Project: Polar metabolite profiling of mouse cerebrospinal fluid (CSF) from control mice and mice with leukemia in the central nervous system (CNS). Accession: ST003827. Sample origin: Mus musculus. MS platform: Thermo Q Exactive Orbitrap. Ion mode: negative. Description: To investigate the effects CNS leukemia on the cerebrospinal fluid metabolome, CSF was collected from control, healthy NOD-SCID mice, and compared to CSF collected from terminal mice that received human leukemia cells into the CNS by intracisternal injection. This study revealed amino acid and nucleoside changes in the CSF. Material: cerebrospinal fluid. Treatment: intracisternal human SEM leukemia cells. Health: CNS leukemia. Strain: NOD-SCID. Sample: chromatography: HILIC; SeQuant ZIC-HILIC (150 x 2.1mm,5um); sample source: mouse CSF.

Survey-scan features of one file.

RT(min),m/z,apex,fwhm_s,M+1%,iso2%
8.83,406.993,4.7e5,5,-,-
8.83,346.031,4.2e5,8,-,-
8.85,431.064,5.0e5,10,-,-
8.86,201.041,3.9e6,10,-,-
8.86,214.997,3.3e6,11,-,-
8.86,220.046,3.2e6,8,-,-
8.86,378.037,2.3e6,6,-,-
8.86,333.028,1.9e6,9,-,-
8.86,355.052,1.9e6,7,-,-
8.86,500.126,1.8e6,8,8,-
8.86,132.868,1.6e6,11,-,-
8.86,423.060,1.2e6,11,-,-
8.86,112.988,1.0e6,6,-,-
8.86,439.074,9.2e5,11,-,-
8.86,123.062,8.6e5,6,-,-
8.86,403.053,7.6e5,34,-,-
8.86,199.019,7.2e5,11,-,-
8.86,483.099,5.9e5,5,-,-
8.86,235.010,5.7e5,5,-,-
8.86,362.025,5.7e5,5,-,-
8.86,456.100,5.0e5,5,-,-
8.86,244.046,5.0e5,5,-,-
8.86,306.036,4.5e5,5,-,-
8.86,295.056,4.3e5,5,-,-
8.86,289.020,4.1e5,5,-,-
8.88,88.988,4.4e6,124,-,-
8.88,144.969,3.9e6,8,-,-
8.88,196.025,2.9e6,13,-,-
8.88,197.022,2.3e6,22,-,-
8.88,275.041,2.2e6,14,-,-
8.88,130.062,1.6e6,14,-,-
8.88,283.023,1.5e6,11,-,-
8.88,515.089,1.2e6,8,9,-
8.88,216.994,1.1e6,6,-,-
8.88,374.074,7.0e5,8,-,-
8.88,318.052,6.3e5,5,-,-
8.88,226.996,6.2e5,5,-,-
8.88,308.034,5.6e5,8,-,-
8.88,412.074,5.0e5,6,-,-
8.88,255.028,4.9e5,3,-,-
8.88,477.070,4.8e5,11,-,-
8.88,421.100,4.1e5,8,-,-
8.88,283.057,4.0e5,3,-,-
8.90,360.027,5.9e5,7,-,-
8.91,323.043,4.4e6,6,11,-
8.91,409.080,3.8e6,7,22,-
8.91,84.009,2.6e6,19,-,-
8.91,361.023,2.4e6,6,-,-
8.91,423.090,2.2e6,8,22,-
8.91,350.042,1.6e6,7,-,-
8.91,155.035,1.4e6,29,-,-
8.91,184.025,1.2e6,11,-,-
8.91,367.033,1.0e6,21,-,-
8.91,395.084,1.0e6,21,-,-
8.91,394.081,9.1e5,5,-,-
8.91,322.047,8.6e5,7,-,-
8.91,276.073,7.5e5,17,-,-
8.91,395.064,7.2e5,6,-,-
8.91,421.080,6.8e5,5,-,-
8.91,408.084,6.8e5,24,-,-
8.91,349.023,6.6e5,5,-,-
8.91,72.993,6.2e5,6,-,-
8.91,202.036,5.9e5,6,-,-
8.91,287.030,5.3e5,5,-,-
8.91,250.057,4.7e5,5,-,-
8.91,376.089,4.6e5,5,-,-
8.91,354.076,4.2e5,5,-,-
8.91,437.094,4.2e5,6,-,-
8.91,243.051,4.1e5,6,-,-
8.91,298.058,4.0e5,8,-,-
8.91,360.094,3.9e5,5,-,-
8.94,260.993,4.9e6,6,-,-
8.94,426.938,4.7e6,5,-,-
8.94,350.975,4.3e6,5,-,-
8.94,197.808,3.8e6,6,-,-
8.94,195.811,2.6e6,6,-,-
8.94,305.033,2.3e6,8,-,-
8.94,199.805,2.0e6,8,-,-
8.94,362.993,1.5e6,4,-,-
8.94,465.070,1.3e6,5,-,-
8.94,160.842,1.3e6,8,-,-
8.94,275.013,1.1e6,3,-,-
8.94,371.020,8.2e5,6,-,-
8.94,134.988,8.1e5,17,-,-
8.94,229.959,7.6e5,5,-,-
8.94,449.075,7.1e5,5,-,-
8.94,352.972,6.5e5,5,-,-
8.94,118.015,5.6e5,11,-,-
8.94,357.094,5.4e5,10,-,-
8.94,349.060,5.2e5,6,-,-
8.94,344.008,5.1e5,11,-,-
8.94,323.982,4.7e5,3,-,-
8.94,346.080,4.7e5,3,-,-
8.94,378.049,4.5e5,3,-,-
8.94,381.049,4.2e5,5,-,-
8.94,285.038,4.2e5,3,-,-
8.94,350.053,4.0e5,5,-,-
8.96,375.058,5.1e6,29,21,-
8.96,307.031,4.9e6,12,-,-
8.96,357.068,4.4e6,9,-,-
8.96,354.057,4.2e6,15,-,-
8.96,168.013,2.5e6,13,-,-
8.96,341.037,2.1e6,6,-,-
8.96,329.073,2.0e6,12,-,-
8.96,439.149,1.8e6,10,-,-
8.96,359.048,1.4e6,11,-,-
8.96,222.999,1.4e6,12,-,-
8.96,429.090,1.1e6,15,-,-
8.96,188.020,1.1e6,10,-,-
8.96,397.111,1.1e6,6,-,-
8.96,118.999,9.0e5,8,-,-
8.96,343.052,8.3e5,16,-,-
8.96,403.089,8.2e5,11,-,-
8.96,236.078,8.0e5,11,-,-
8.96,321.064,7.9e5,5,-,-
8.96,325.998,6.0e5,14,-,-
8.96,479.067,5.9e5,6,-,-
8.96,333.019,5.6e5,5,-,-
8.96,393.080,5.4e5,8,-,-
8.96,381.014,5.1e5,6,-,-
8.96,255.992,4.8e5,8,-,-
8.96,261.073,4.6e5,6,-,-
8.96,387.077,4.5e5,5,-,-
8.96,288.073,4.5e5,5,-,-
8.96,358.051,4.1e5,5,-,-
8.96,323.027,4.0e5,5,-,-
8.96,244.046,3.9e5,3,-,-
8.98,391.089,1.3e6,13,-,-
8.99,165.035,4.5e6,11,-,-
8.99,345.068,3.3e6,10,13,40
8.99,165.031,2.9e6,11,-,-
8.99,353.071,2.5e6,11,-,-
8.99,164.984,2.1e6,10,-,-
8.99,327.057,1.8e6,11,-,-
8.99,215.020,1.1e6,13,-,-
8.99,215.021,9.0e5,21,-,-
8.99,273.073,7.6e5,8,-,-
8.99,295.067,7.0e5,8,-,-
8.99,338.099,6.9e5,3,-,-
8.99,338.908,5.7e5,7,88,-
8.99,227.020,5.6e5,5,-,-
8.99,370.089,5.0e5,5,-,-
8.99,527.089,4.9e5,5,-,-
8.99,405.097,4.2e5,3,-,-
8.99,319.079,4.0e5,17,-,-
8.99,292.075,4.0e5,8,-,-
9.01,339.102,5.2e5,15,-,-
9.02,373.045,3.7e6,9,22,-
9.02,287.041,3.5e6,14,19,-
9.02,263.041,2.2e6,56,-,-
9.02,331.073,2.2e6,15,14,15
9.02,320.063,1.7e6,12,-,-
9.02,393.068,1.7e6,24,-,-
9.02,249.025,1.4e6,13,-,-
9.02,233.067,1.1e6,13,-,-
9.02,535.097,7.7e5,7,44,-
9.02,118.023,7.4e5,10,-,-
9.02,169.062,7.1e5,8,-,-
9.02,381.104,6.9e5,10,-,-
9.02,315.036,6.8e5,5,-,-
9.02,363.094,6.8e5,13,-,-
9.02,183.030,6.6e5,11,-,-
9.02,224.996,6.4e5,7,-,-
9.02,351.056,6.2e5,8,-,-
9.02,84.770,6.1e5,6,-,-
9.02,284.041,6.0e5,11,-,-
9.02,358.071,5.4e5,8,-,-
9.02,222.062,5.3e5,10,-,-
9.02,483.117,5.1e5,19,-,-
9.02,349.040,4.7e5,8,-,-
9.02,272.041,4.5e5,5,-,-
9.02,327.047,4.5e5,10,-,-
9.02,519.105,4.4e5,5,-,-
9.04,355.035,2.4e6,8,-,-
9.04,343.042,2.3e6,12,-,-
9.04,368.089,9.4e5,8,-,-
9.04,309.916,8.1e5,13,-,-
9.04,369.085,2.8e6,10,-,-
9.04,262.057,2.7e6,14,16,-
9.04,165.051,2.0e6,8,-,-
9.04,223.046,1.2e6,21,-,-
9.04,165.055,1.1e6,8,-,-
9.04,369.014,1.0e6,12,-,-
9.04,451.022,9.7e5,7,-,-
9.04,280.068,9.4e5,13,-,-
9.04,294.083,9.4e5,8,-,-
9.04,497.096,8.7e5,19,13,-
9.04,363.057,7.3e5,19,-,-
9.04,396.025,7.0e5,11,-,-
9.04,185.987,6.2e5,8,-,-
9.04,417.068,5.8e5,10,-,-
9.04,366.073,5.5e5,14,-,-
9.04,359.120,5.2e5,10,-,-
9.04,238.065,5.1e5,6,-,-
9.04,365.073,4.8e5,14,-,-
9.04,245.078,4.8e5,10,-,-
9.04,321.094,4.6e5,5,-,-
9.04,366.970,4.4e5,3,-,-
9.04,267.072,4.4e5,8,-,-
9.04,319.031,4.0e5,3,-,-
